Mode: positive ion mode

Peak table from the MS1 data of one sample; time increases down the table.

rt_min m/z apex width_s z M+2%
8.56 156.964 1.0e1 7 - -
8.56 153.982 6.1e0 3 - -
8.56 129.961 6.1e0 3 - -
8.57 111.984 2.7e1 9 - -
8.57 100.010 5.1e0 7 - -
8.57 137.963 5.1e0 5 - -
8.57 391.278 4.1e0 6 - -
8.58 208.947 6.1e0 3 - -
8.59 101.069 6.1e0 6 - -
8.59 147.961 6.1e0 4 - -
8.60 112.515 9.1e0 3 - -
8.61 115.967 2.5e1 16 - -
8.61 102.014 8.1e0 4 - -
8.63 223.999 6.0e0 4 - -
8.63 158.008 1.5e1 8 - -
8.65 113.016 1.0e1 10 - -
8.66 453.808 4.1e0 5 - -
8.67 138.980 6.1e0 4 - -
8.67 171.160 4.1e0 4 - -
8.69 100.013 8.9e0 4 - -
8.69 100.510 3.2e1 61 - -
8.69 182.988 1.9e1 4 - -
8.69 101.508 4.1e0 7 - -
8.70 149.958 1.0e1 5 - -
8.70 417.236 7.1e0 3 - -
8.70 223.993 6.1e0 8 - -
8.70 110.520 4.1e0 6 - -
8.72 154.994 2.6e1 4 - -
8.74 111.521 1.9e1 6 - -
8.75 100.959 3.0e0 4 - -
8.75 147.044 3.0e0 4 - -
8.75 110.020 2.7e1 15 - -
8.75 187.967 5.1e0 3 - -
8.76 149.961 9.1e0 3 - -
8.76 131.973 5.1e0 6 - -
8.76 101.012 3.3e0 4 - -
8.77 130.008 1.0e1 4 - -
8.78 201.010 7.1e0 5 - -
8.78 148.963 3.0e0 4 - -
8.78 179.006 3.0e0 3 - -
8.81 182.982 2.1e1 3 - -
8.81 112.960 1.8e1 6 - -
8.81 114.983 4.1e0 3 - -
8.81 258.889 1.4e1 4 - -
8.81 102.038 4.1e0 4 - -
8.82 114.964 7.1e0 4 - -
8.82 124.964 6.1e0 3 - -
8.83 171.994 1.4e1 7 - -
8.83 137.991 9.9e0 8 - -
8.85 111.985 2.5e1 11 - -
8.85 102.510 3.8e0 5 - -
8.86 115.967 2.4e1 9 - -
8.87 102.035 4.1e0 4 - -
8.87 410.785 3.0e0 3 - -
8.87 109.520 3.0e0 5 - -
8.88 137.982 5.1e0 4 - -
8.90 171.998 1.3e1 2 - -
8.90 145.928 1.0e1 6 - -
8.91 153.984 9.1e0 6 - -
8.91 101.971 4.1e0 4 - -
8.92 201.008 8.1e0 5 - -
8.92 236.938 8.1e0 7 - -
8.92 536.335 7.1e0 5 - -
8.93 139.992 2.3e1 10 - -
8.93 112.518 1.1e1 4 - -
8.93 100.013 8.1e0 10 - -
8.93 151.957 4.1e0 4 - -
8.94 131.971 4.1e0 3 - -
8.95 113.019 1.2e1 5 - -
8.96 243.889 1.2e1 5 - -
8.96 112.962 1.1e1 7 - -
8.96 102.021 8.1e0 4 - -
8.96 124.969 6.1e0 4 - -
8.96 110.527 5.1e0 5 - -
8.96 199.993 5.1e0 4 - -
8.96 101.503 4.1e0 4 - -
8.97 171.997 1.5e1 3 - -
8.97 230.244 3.0e0 3 - -
8.98 187.959 3.0e0 4 - -
8.98 389.475 3.0e0 3 - -
8.99 139.995 2.0e1 8 - -
8.99 184.988 1.6e1 3 - -
8.99 434.243 7.1e0 6 - -
8.99 177.059 6.1e0 2 - -
8.99 127.966 5.1e0 6 - -
8.99 476.274 5.1e0 5 - -
9.01 147.069 9.1e0 4 - -
9.01 367.044 5.1e0 4 - -
9.01 129.056 4.1e0 4 - -
9.01 102.130 3.0e0 6 - -
9.02 121.067 3.9e1 11 - -
9.02 111.986 2.3e1 6 - -
9.02 126.968 7.1e0 3 - -
9.04 404.215 3.0e1 8 - -
9.04 112.517 1.0e1 2 - -
9.04 101.509 5.1e0 6 - -
9.04 102.094 8.1e0 5 - -
9.05 158.007 1.3e1 10 - -
9.05 149.025 1.1e1 4 - -
9.05 185.990 6.1e0 4 - -
9.05 102.010 6.1e0 6 - -
9.06 114.976 9.5e0 6 - -
9.06 165.987 7.1e0 3 - -
9.06 288.295 4.1e0 4 - -
9.07 111.523 1.8e1 7 - -
9.07 124.957 6.1e0 3 - -
9.07 483.110 4.1e0 4 - -
9.08 419.222 2.6e1 4 - -
9.08 199.992 8.1e0 4 - -
9.09 267.128 3.0e1 7 - -
9.09 129.958 9.1e0 2 - -
9.09 140.995 8.8e0 9 - -
9.09 434.258 5.4e0 4 - -
9.10 100.008 7.1e0 7 - -
9.10 182.983 1.8e1 5 - -
9.10 122.062 6.1e0 3 - -
9.10 100.958 5.8e0 2 - -
9.11 466.233 3.4e1 6 - -
9.11 419.234 2.6e1 5 - -
9.11 143.962 2.0e1 7 - -
9.11 102.015 9.1e0 5 - -
9.11 146.974 5.1e0 6 - -
9.11 102.127 5.1e0 5 - -
9.11 247.006 5.1e0 2 - -
9.11 171.156 4.1e0 4 - -
9.11 114.019 3.0e0 4 - -
9.12 147.067 6.1e0 6 - -
9.13 130.015 9.1e0 3 - -
9.13 125.975 6.1e0 4 - -
9.14 171.995 1.9e1 4 - -
9.15 121.068 2.6e1 8 - -
9.16 281.115 1.4e1 5 - -
9.16 169.978 1.8e1 6 - -
9.17 139.991 2.8e1 3 - -
9.17 155.992 6.1e0 3 - -
9.18 111.984 2.5e1 8 - -
9.18 486.095 1.7e1 7 - -
9.19 474.255 3.6e1 3 - -
9.20 129.953 5.1e0 7 - -
9.21 145.936 1.1e1 3 - -
9.21 144.983 1.0e1 6 - -
9.21 110.521 5.1e0 3 - -
9.22 466.226 2.7e1 3 - -
9.22 114.971 1.5e1 4 - -
9.22 165.988 9.1e0 3 - -
9.22 137.983 7.1e0 5 - -
9.22 154.991 2.1e1 4 - -
9.22 101.960 3.0e0 3 - -
9.23 112.961 1.9e1 8 - -
9.23 113.019 1.0e1 5 - -
9.23 243.884 9.1e0 3 - -
9.23 176.978 5.1e0 3 - -
9.24 115.968 2.2e1 12 - -
9.25 143.960 1.1e1 6 - -
9.26 105.074 2.7e1 3 - -
9.27 243.893 9.1e0 4 - -
9.27 147.062 4.1e0 3 - -
9.28 171.993 1.3e1 8 - -
9.28 182.988 2.0e1 4 - -
9.28 156.973 1.4e1 5 - -
9.28 153.017 6.1e0 5 - -
9.29 275.202 1.1e1 5 - -
9.29 100.011 6.1e0 8 - -
9.29 259.892 6.1e0 5 - -
9.29 137.996 3.0e0 4 - -
9.29 127.976 3.0e0 5 - -
9.30 140.957 1.0e1 3 - -
9.30 242.888 6.1e0 6 - -
9.30 102.510 3.0e0 6 - -
9.31 139.988 2.7e1 9 - -
9.31 169.980 2.4e1 19 - -
9.31 184.990 2.2e1 6 - -
9.32 112.968 1.8e1 5 - -
9.32 101.508 6.1e0 4 - -
9.34 115.966 2.6e1 26 - -
9.34 121.073 4.1e0 5 - -
9.34 111.522 2.0e1 18 - -
9.34 117.943 7.8e0 4 - -
9.36 158.009 1.4e1 6 - -
9.36 408.790 3.0e0 4 - -
9.37 245.869 7.1e0 5 - -
9.37 201.007 6.1e0 4 - -
9.37 127.970 4.1e0 6 - -
9.37 231.952 3.0e0 6 - -
9.38 432.220 3.0e0 4 - -
9.39 418.226 4.4e0 7 - -
9.40 100.014 1.0e1 6 - -
9.41 111.987 2.1e1 5 - -
9.42 124.969 4.1e0 7 - -
9.43 417.249 6.1e0 3 - -
9.43 114.025 3.0e0 4 - -
9.44 143.963 1.9e1 6 - -
9.44 171.993 1.6e1 5 - -
9.46 467.294 4.1e0 3 - -
9.46 293.212 4.1e0 4 - -
9.46 365.136 3.0e0 4 - -
9.46 139.990 2.8e1 11 - -
9.46 158.007 1.3e1 6 - -
9.46 164.002 4.1e0 5 - -
9.47 111.984 2.7e1 15 - -
